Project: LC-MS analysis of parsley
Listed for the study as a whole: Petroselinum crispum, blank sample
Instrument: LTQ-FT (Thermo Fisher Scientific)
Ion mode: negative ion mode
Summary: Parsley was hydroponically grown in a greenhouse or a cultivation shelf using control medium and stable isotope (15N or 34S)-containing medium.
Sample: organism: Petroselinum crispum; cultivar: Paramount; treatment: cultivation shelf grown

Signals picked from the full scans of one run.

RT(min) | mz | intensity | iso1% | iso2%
9.65 | 273.9623 | 2.0e4 | - | -
9.65 | 786.3718 | 1.4e4 | - | -
9.69 | 614.1683 | 1.4e4 | - | -
9.69 | 505.9156 | 1.3e4 | - | -
9.73 | 845.3618 | 3.1e4 | - | -
9.73 | 775.3724 | 2.1e4 | 71 | -
9.77 | 646.8933 | 2.6e4 | - | -
9.77 | 589.4041 | 2.0e4 | - | -
9.77 | 675.3877 | 1.9e4 | - | -
9.77 | 614.1810 | 1.7e4 | - | -
9.77 | 690.9506 | 1.7e4 | - | -
9.77 | 504.9224 | 1.6e4 | - | -
9.77 | 531.4145 | 1.6e4 | - | -
9.77 | 911.8524 | 1.6e4 | - | -
9.77 | 591.9009 | 1.5e4 | - | -
9.77 | 552.7644 | 1.5e4 | - | -
9.77 | 797.5367 | 1.4e4 | - | -
9.81 | 560.9076 | 3.8e4 | - | -
9.81 | 729.3817 | 2.7e4 | - | -
9.81 | 275.9574 | 1.9e4 | - | -
9.81 | 946.8430 | 1.9e4 | - | -
9.81 | 1003.3356 | 1.8e4 | - | -
9.81 | 875.3555 | 1.8e4 | - | -
9.81 | 944.3452 | 1.7e4 | - | -
9.81 | 476.9200 | 1.7e4 | - | -
9.81 | 949.8441 | 1.4e4 | 102 | -
9.81 | 988.3380 | 1.3e4 | - | -
9.81 | 1107.7956 | 1.3e4 | - | -
9.84 | 701.8868 | 4.3e4 | - | -
9.84 | 831.8633 | 2.9e4 | 85 | -
9.84 | 544.9118 | 2.8e4 | 79 | -
9.84 | 888.3544 | 2.8e4 | - | -
9.84 | 559.4094 | 2.7e4 | - | -
9.84 | 817.8654 | 2.7e4 | - | -
9.84 | 1074.8236 | 2.6e4 | 50 | -
9.84 | 618.8941 | 2.6e4 | - | -
9.84 | 658.8927 | 2.5e4 | 108 | -
9.84 | 501.4206 | 2.5e4 | - | -
9.84 | 959.3426 | 2.3e4 | 182 | -
9.84 | 603.4014 | 1.6e4 | - | -
9.84 | 588.9117 | 1.6e4 | - | -
9.84 | 1044.8284 | 1.5e4 | - | -
9.84 | 883.1885 | 1.5e4 | - | -
9.84 | 959.1757 | 1.4e4 | 111 | -
9.84 | 519.5901 | 1.2e4 | - | -
9.86 | 672.8906 | 6.9e4 | 71 | -
9.86 | 787.8718 | 5.3e4 | - | -
9.86 | 759.8765 | 4.0e4 | - | -
9.86 | 703.8843 | 3.7e4 | - | -
9.86 | 901.8536 | 3.6e4 | - | -
9.86 | 787.3716 | 3.2e4 | - | -
9.86 | 931.8470 | 2.7e4 | - | -
9.86 | 716.3831 | 2.3e4 | - | -
9.86 | 557.9102 | 2.0e4 | - | -
9.86 | 1017.3335 | 1.7e4 | - | -
9.86 | 768.5409 | 1.6e4 | - | -
9.86 | 1187.8040 | 1.5e4 | 104 | -
9.86 | 1001.3360 | 1.5e4 | 101 | -
9.86 | 1059.3274 | 1.4e4 | - | -
9.86 | 503.4177 | 1.2e4 | - | -
9.89 | 728.8807 | 6.9e4 | - | -
9.89 | 758.8765 | 3.6e4 | 65 | -
9.89 | 644.8953 | 3.4e4 | - | -
9.89 | 774.3735 | 3.2e4 | - | -
9.89 | 601.9025 | 2.8e4 | 93 | -
9.89 | 874.8561 | 2.8e4 | - | -
9.89 | 887.3550 | 2.8e4 | 107 | -
9.89 | 789.8702 | 2.7e4 | 44 | -
9.89 | 930.8475 | 2.6e4 | - | -
9.89 | 1072.8234 | 2.5e4 | - | -
9.89 | 1015.8342 | 2.2e4 | - | -
9.89 | 544.4135 | 1.9e4 | - | -
9.89 | 717.8819 | 1.8e4 | - | -
9.89 | 543.9129 | 1.6e4 | - | -
9.89 | 829.3656 | 1.6e4 | - | -
9.89 | 904.8503 | 1.5e4 | - | -
9.89 | 530.4155 | 1.5e4 | - | -
9.89 | 943.8460 | 1.5e4 | - | -
9.89 | 921.8477 | 1.3e4 | - | -
9.91 | 731.8792 | 7.0e4 | 47 | -
9.91 | 730.3806 | 5.6e4 | - | -
9.91 | 844.8616 | 5.4e4 | - | -
9.91 | 829.8649 | 3.4e4 | 104 | -
9.91 | 772.8742 | 3.2e4 | - | -
9.91 | 273.9623 | 3.0e4 | - | -
9.91 | 588.4049 | 2.8e4 | - | -
9.91 | 888.8534 | 2.6e4 | 83 | -
9.91 | 702.3858 | 2.1e4 | - | -
9.91 | 987.8389 | 2.0e4 | - | -
9.91 | 761.3748 | 1.7e4 | - | -
9.91 | 1101.8187 | 1.5e4 | - | -
9.91 | 600.9031 | 1.5e4 | - | -
9.91 | 836.1970 | 1.5e4 | - | -
9.91 | 158.9787 | 1.4e4 | - | -
9.91 | 1073.3235 | 1.3e4 | - | -
9.91 | 882.8563 | 1.2e4 | - | -
9.91 | 1116.8152 | 1.2e4 | 79 | -
9.95 | 816.8657 | 3.8e4 | 52 | -
9.95 | 902.3527 | 3.1e4 | 136 | -
9.95 | 945.8449 | 3.0e4 | 70 | -
9.95 | 671.8908 | 2.5e4 | - | -
9.95 | 944.8453 | 2.4e4 | - | -
9.95 | 900.8534 | 2.2e4 | 112 | -
9.95 | 502.4190 | 2.2e4 | - | -
9.95 | 274.9631 | 2.0e4 | - | -
9.95 | 561.9087 | 1.9e4 | - | -
9.95 | 1014.8329 | 1.5e4 | - | -
9.95 | 883.8552 | 1.4e4 | - | -
9.95 | 272.9558 | 1.4e4 | - | -
9.95 | 647.8934 | 1.4e4 | - | -
9.95 | 930.3475 | 1.4e4 | - | -
9.95 | 931.3468 | 1.3e4 | - | -
9.95 | 988.1721 | 1.3e4 | 97 | -
9.95 | 806.5346 | 1.3e4 | - | -
9.98 | 617.8984 | 6.3e4 | - | -
9.98 | 786.8717 | 4.0e4 | - | -
9.98 | 773.8739 | 3.4e4 | - | -
9.98 | 750.2114 | 3.4e4 | - | -
9.98 | 558.4110 | 3.3e4 | - | -
9.98 | 675.8888 | 2.9e4 | 43 | -
9.98 | 788.3705 | 2.8e4 | 144 | -
9.98 | 844.3624 | 2.7e4 | - | -
9.98 | 960.8416 | 2.5e4 | 59 | -
9.98 | 903.8522 | 2.5e4 | - | -
9.98 | 715.8833 | 2.4e4 | - | -
9.98 | 616.3994 | 2.3e4 | - | -
9.98 | 602.9020 | 2.2e4 | 59 | -
9.98 | 958.3432 | 1.9e4 | 184 | -
9.98 | 518.4664 | 1.8e4 | - | -
9.98 | 552.7487 | 1.8e4 | - | -
9.98 | 873.3575 | 1.7e4 | - | -
9.98 | 1016.3328 | 1.7e4 | - | -
9.98 | 997.1691 | 1.7e4 | - | -
9.98 | 619.8959 | 1.5e4 | - | -
9.98 | 482.1041 | 1.4e4 | - | -
9.98 | 795.3596 | 1.3e4 | - | -
9.98 | 1046.8289 | 1.3e4 | 103 | -
9.98 | 768.2081 | 1.3e4 | - | -
10.01 | 474.9225 | 6.3e4 | 34 | -
10.01 | 702.8838 | 4.7e4 | - | -
10.01 | 700.8862 | 4.5e4 | - | -
10.01 | 590.8998 | 4.2e4 | - | -
10.01 | 672.3914 | 3.4e4 | - | -
10.01 | 562.0762 | 3.3e4 | - | -
10.01 | 831.3637 | 3.3e4 | - | -
10.01 | 873.8570 | 3.3e4 | 63 | -
10.01 | 774.8729 | 3.2e4 | - | -
10.01 | 390.9346 | 2.6e4 | - | -
10.01 | 717.3823 | 2.3e4 | 41 | -
10.01 | 587.4061 | 2.1e4 | - | -
10.01 | 1017.8327 | 1.9e4 | 93 | -
10.01 | 617.3987 | 1.9e4 | - | -
10.01 | 818.8651 | 1.9e4 | - | -
10.01 | 737.8695 | 1.8e4 | 103 | -
10.01 | 680.8788 | 1.5e4 | - | -
10.01 | 910.3407 | 1.4e4 | 65 | -
10.01 | 950.8457 | 1.3e4 | - | -
10.04 | 473.9256 | 5.2e4 | - | -
10.04 | 845.8616 | 4.2e4 | 54 | -
10.04 | 843.1055 | 4.1e4 | - | -
10.04 | 645.3950 | 3.0e4 | 116 | -
10.04 | 945.3448 | 2.9e4 | 72 | 42
10.04 | 732.3790 | 2.8e4 | 37 | -
10.04 | 988.8378 | 2.6e4 | 90 | -
10.04 | 388.9439 | 2.6e4 | - | -
10.04 | 502.9251 | 2.5e4 | - | -
10.04 | 748.6495 | 2.4e4 | - | -
10.04 | 760.3754 | 2.4e4 | 116 | -
10.04 | 615.4008 | 2.2e4 | - | -
10.04 | 842.8625 | 2.2e4 | 72 | -
10.04 | 1102.8197 | 2.0e4 | - | -
10.04 | 675.7559 | 2.0e4 | - | -
10.04 | 932.8462 | 1.9e4 | - | -
10.04 | 929.8484 | 1.8e4 | - | -
10.04 | 540.9001 | 1.8e4 | 56 | 70
10.04 | 846.0808 | 1.7e4 | - | -
10.04 | 839.1706 | 1.7e4 | - | -
10.04 | 847.0774 | 1.7e4 | - | -
10.04 | 806.8685 | 1.5e4 | 81 | -
10.04 | 895.8426 | 1.5e4 | 81 | -
10.04 | 966.8327 | 1.4e4 | 84 | -
10.04 | 852.8511 | 1.4e4 | 81 | -
10.04 | 688.8677 | 1.4e4 | - | -
10.04 | 771.8735 | 1.3e4 | 134 | -
10.04 | 839.3537 | 1.3e4 | - | -
10.08 | 773.3740 | 3.8e4 | - | -
10.08 | 519.2150 | 3.7e4 | 33 | -
10.08 | 562.9561 | 3.7e4 | - | -
10.08 | 517.7200 | 3.7e4 | - | -
10.08 | 516.9757 | 3.3e4 | - | -
10.08 | 967.4330 | 3.2e4 | - | -
10.08 | 815.8672 | 3.0e4 | 71 | -
10.08 | 1073.8239 | 2.9e4 | - | -
10.08 | 677.0283 | 2.7e4 | - | -
10.08 | 561.1990 | 2.6e4 | - | -
10.08 | 601.4037 | 2.4e4 | - | -
10.08 | 610.5702 | 2.1e4 | - | -
10.08 | 960.3409 | 2.0e4 | 51 | -
10.08 | 814.8672 | 2.0e4 | 55 | -
10.08 | 673.2260 | 2.0e4 | - | -
10.08 | 957.8441 | 2.0e4 | - | -
10.08 | 615.7979 | 1.8e4 | - | -
10.08 | 886.8548 | 1.8e4 | - | -
10.08 | 875.8560 | 1.8e4 | - | -
10.08 | 518.8404 | 1.8e4 | - | -
10.08 | 1348.9419 | 1.6e4 | - | -
10.08 | 658.3933 | 1.6e4 | - | -
10.08 | 845.0864 | 1.6e4 | - | -
10.08 | 966.1336 | 1.5e4 | - | -
10.08 | 613.6961 | 1.5e4 | - | -
10.08 | 560.4081 | 1.5e4 | - | -
10.08 | 890.3525 | 1.4e4 | - | -
10.08 | 671.9678 | 1.4e4 | - | -
10.08 | 954.8350 | 1.3e4 | - | -
10.08 | 674.4886 | 1.3e4 | - | -
10.08 | 758.3775 | 1.3e4 | - | -
10.08 | 518.0929 | 1.3e4 | - | -
10.08 | 953.3340 | 1.3e4 | - | -
10.12 | 402.9171 | 6.3e4 | 21 | 25
10.12 | 830.8644 | 4.3e4 | - | -
10.12 | 964.8374 | 4.1e4 | - | -
10.12 | 843.8631 | 3.8e4 | - | -
10.12 | 614.7452 | 3.6e4 | - | -
10.12 | 602.8830 | 3.5e4 | 51 | 58
10.12 | 612.6506 | 3.4e4 | - | -
10.12 | 1124.1285 | 3.1e4 | - | -
10.12 | 1016.8330 | 2.9e4 | - | -
10.12 | 158.9782 | 2.7e4 | - | -
10.12 | 630.8779 | 2.6e4 | 61 | 65
10.12 | 959.6879 | 2.5e4 | - | -
10.12 | 1127.6538 | 2.5e4 | - | -
10.12 | 744.8589 | 2.5e4 | 75 | 52
10.12 | 563.8388 | 2.4e4 | - | -
10.12 | 288.9366 | 2.4e4 | - | -
10.12 | 614.1744 | 2.2e4 | - | -
10.12 | 716.8830 | 2.1e4 | - | -
10.12 | 903.3515 | 2.1e4 | - | -
10.12 | 1122.3744 | 2.1e4 | - | -
10.12 | 690.9444 | 2.0e4 | - | -
10.12 | 872.8575 | 2.0e4 | - | -
10.12 | 789.3704 | 2.0e4 | - | -
10.12 | 1002.3358 | 1.8e4 | 138 | -
10.12 | 1125.8883 | 1.8e4 | - | -
10.12 | 483.7252 | 1.8e4 | - | -
10.12 | 733.8767 | 1.7e4 | - | -
10.12 | 552.7584 | 1.7e4 | - | -
10.12 | 545.9110 | 1.7e4 | - | -
10.12 | 1354.0216 | 1.6e4 | - | -
10.12 | 1015.3338 | 1.6e4 | - | -
10.12 | 1343.9011 | 1.6e4 | - | -
10.12 | 483.0755 | 1.5e4 | - | -
10.12 | 703.3846 | 1.5e4 | - | -
10.12 | 480.4935 | 1.5e4 | - | -
10.12 | 920.8489 | 1.5e4 | - | -
10.12 | 789.6479 | 1.5e4 | - | -
10.12 | 1105.4937 | 1.5e4 | - | -
10.12 | 479.8524 | 1.4e4 | - | -
10.12 | 644.3963 | 1.4e4 | - | -
10.12 | 715.3841 | 1.4e4 | - | -
10.12 | 502.5070 | 1.3e4 | - | -
10.12 | 730.5481 | 1.3e4 | - | -
10.12 | 716.8637 | 1.2e4 | - | -
10.12 | 368.5080 | 1.2e4 | - | -
10.16 | 962.2556 | 3.3e4 | - | -
10.16 | 1120.6254 | 2.9e4 | - | -
10.16 | 747.0943 | 2.5e4 | - | -
10.16 | 560.3247 | 2.2e4 | - | -
10.16 | 481.1365 | 2.1e4 | - | -
10.16 | 531.8730 | 2.0e4 | - | -
10.16 | 761.8746 | 1.8e4 | - | -
10.16 | 704.8813 | 1.6e4 | - | -
10.16 | 932.3468 | 1.5e4 | - | -
10.16 | 1381.8547 | 1.5e4 | - | -
10.20 | 614.1882 | 1.6e4 | - | -
10.20 | 417.8926 | 1.3e4 | - | -
10.35 | 601.0197 | 1.4e4 | - | -
10.39 | 487.0391 | 1.9e4 | 32 | 44
10.39 | 373.0587 | 1.5e4 | - | -
10.61 | 368.8065 | 3.0e4 | - | -
10.61 | 488.7556 | 1.8e4 | - | -
10.61 | 352.8324 | 1.3e4 | - | -
10.64 | 504.7301 | 2.7e4 | - | -
10.68 | 474.7497 | 3.4e4 | - | -
10.72 | 458.7758 | 1.5e4 | - | -
10.72 | 286.8646 | 1.3e4 | - | -
10.76 | 506.7494 | 2.1e4 | - | -
10.76 | 438.8134 | 1.4e4 | - | -
10.76 | 380.8435 | 1.2e4 | - | -
10.79 | 628.6661 | 3.0e4 | - | -
10.79 | 712.6274 | 2.7e4 | - | -
10.79 | 554.7229 | 2.7e4 | - | -
10.79 | 638.6843 | 2.6e4 | - | -
10.79 | 802.5448 | 2.5e4 | - | -
10.79 | 612.6925 | 2.4e4 | - | -
10.79 | 528.7312 | 2.1e4 | - | -
10.79 | 786.5715 | 2.0e4 | - | -
10.79 | 622.7095 | 1.8e4 | - | -
10.79 | 804.5438 | 1.8e4 | - | -
10.79 | 680.6277 | 1.8e4 | - | -
10.79 | 870.5326 | 1.7e4 | - | -
10.79 | 796.5887 | 1.7e4 | - | -
10.79 | 606.7359 | 1.6e4 | - | -
10.79 | 634.6227 | 1.6e4 | - | -
10.79 | 714.6253 | 1.5e4 | - | -
10.79 | 460.7436 | 1.4e4 | - | -
10.79 | 502.5151 | 1.3e4 | - | -
10.83 | 338.8266 | 1.9e4 | - | -
10.83 | 818.5180 | 1.8e4 | - | -
10.83 | 580.6930 | 1.7e4 | - | -
10.83 | 888.5046 | 1.7e4 | - | -
10.83 | 618.6489 | 1.6e4 | - | -
10.83 | 720.5812 | 1.5e4 | - | -
10.83 | 976.4260 | 1.3e4 | - | -
10.87 | 558.7110 | 4.0e4 | - | -
10.87 | 696.6017 | 3.4e4 | - | -
10.87 | 690.9679 | 2.8e4 | - | -
10.87 | 808.5021 | 2.2e4 | - | -
10.87 | 770.5454 | 2.2e4 | - | -
10.87 | 422.7879 | 2.2e4 | - | -
10.87 | 754.5723 | 2.0e4 | - | -
10.87 | 658.6452 | 1.9e4 | - | -
10.87 | 786.5190 | 1.8e4 | - | -
10.87 | 476.7177 | 1.7e4 | - | -
10.87 | 826.4722 | 1.6e4 | - | -
10.87 | 1028.3863 | 1.5e4 | - | -
10.87 | 732.5875 | 1.5e4 | - | -
10.87 | 792.5278 | 1.4e4 | - | -
10.87 | 908.4371 | 1.4e4 | - | -
10.91 | 612.6410 | 3.8e4 | - | -
10.91 | 564.6673 | 2.8e4 | - | -
10.91 | 492.7218 | 2.3e4 | - | -
10.91 | 748.5635 | 2.0e4 | - | -
10.91 | 686.5844 | 1.9e4 | - | -
10.91 | 698.5990 | 1.8e4 | - | -
10.91 | 810.4987 | 1.8e4 | - | -
10.91 | 650.6256 | 1.4e4 | - | -
10.91 | 670.6105 | 1.2e4 | - | -
10.94 | 452.7677 | 7.3e4 | - | -
10.94 | 574.6852 | 7.1e4 | - | -
10.94 | 400.8059 | 6.8e4 | - | -
10.94 | 678.6084 | 6.6e4 | - | -
10.94 | 716.5641 | 5.4e4 | - | -
10.94 | 700.5892 | 4.9e4 | - | -
10.94 | 406.7624 | 4.5e4 | - | -
10.94 | 526.7117 | 4.5e4 | - | -
10.94 | 610.6730 | 4.2e4 | - | -
10.94 | 628.6443 | 4.0e4 | - | -
10.94 | 664.6026 | 3.8e4 | - | -
10.94 | 354.8004 | 3.8e4 | - | -
10.94 | 504.7299 | 3.7e4 | - | -
10.94 | 232.8832 | 3.5e4 | - | -
10.94 | 544.6830 | 3.2e4 | - | -
10.94 | 580.6416 | 3.1e4 | - | -
10.94 | 680.6058 | 2.9e4 | - | -
10.94 | 180.9209 | 2.9e4 | - | -
10.94 | 548.6945 | 2.6e4 | - | -
10.94 | 662.6346 | 2.6e4 | - | -
10.94 | 718.5611 | 2.6e4 | - | -
10.94 | 648.6280 | 2.5e4 | - | -
10.94 | 300.8706 | 2.5e4 | - | -
10.94 | 722.5711 | 2.5e4 | - | -
10.94 | 684.6152 | 2.4e4 | - | -
10.94 | 666.5998 | 2.3e4 | - | -
10.94 | 822.5064 | 2.2e4 | - | -
10.94 | 640.6527 | 2.1e4 | - | -
10.94 | 436.7939 | 2.1e4 | - | -
10.94 | 510.7379 | 2.1e4 | - | -
10.94 | 632.6549 | 2.0e4 | - | -
10.94 | 702.5864 | 1.9e4 | - | -
10.94 | 754.5197 | 1.8e4 | - | -
10.94 | 390.7884 | 1.8e4 | - | -
10.94 | 824.4750 | 1.7e4 | - | -
10.94 | 710.6079 | 1.7e4 | - | -
10.94 | 838.4825 | 1.5e4 | - | -
10.94 | 528.6796 | 1.5e4 | - | -
10.94 | 374.8144 | 1.5e4 | - | -
10.94 | 840.4777 | 1.4e4 | - | -
10.94 | 772.5424 | 1.3e4 | - | -
10.94 | 602.6232 | 1.2e4 | - | -
10.98 | 438.7618 | 5.9e4 | - | -
10.98 | 800.5251 | 2.3e4 | - | -
10.98 | 702.5584 | 2.1e4 | - | -
10.98 | 614.6385 | 1.7e4 | - | -
10.98 | 750.5601 | 1.4e4 | - | -
10.98 | 318.8412 | 1.3e4 | - | -
11.02 | 264.8828 | 6.0e4 | - | -
11.02 | 560.6789 | 6.0e4 | - | -
11.02 | 628.6664 | 4.4e4 | - | -
11.02 | 522.7234 | 3.5e4 | - | -
11.02 | 544.7051 | 3.3e4 | - | -
11.02 | 730.5985 | 3.0e4 | - | -
11.02 | 562.6771 | 2.8e4 | - | -
11.02 | 734.5577 | 2.6e4 | - | -
11.02 | 882.5472 | 2.3e4 | - | -
11.02 | 886.5064 | 1.9e4 | - | -
11.02 | 820.5166 | 1.9e4 | - | -
11.02 | 970.4668 | 1.9e4 | - | -
11.02 | 718.5837 | 1.9e4 | - | -
11.02 | 546.7032 | 1.7e4 | - | -
11.02 | 440.7599 | 1.4e4 | - | -
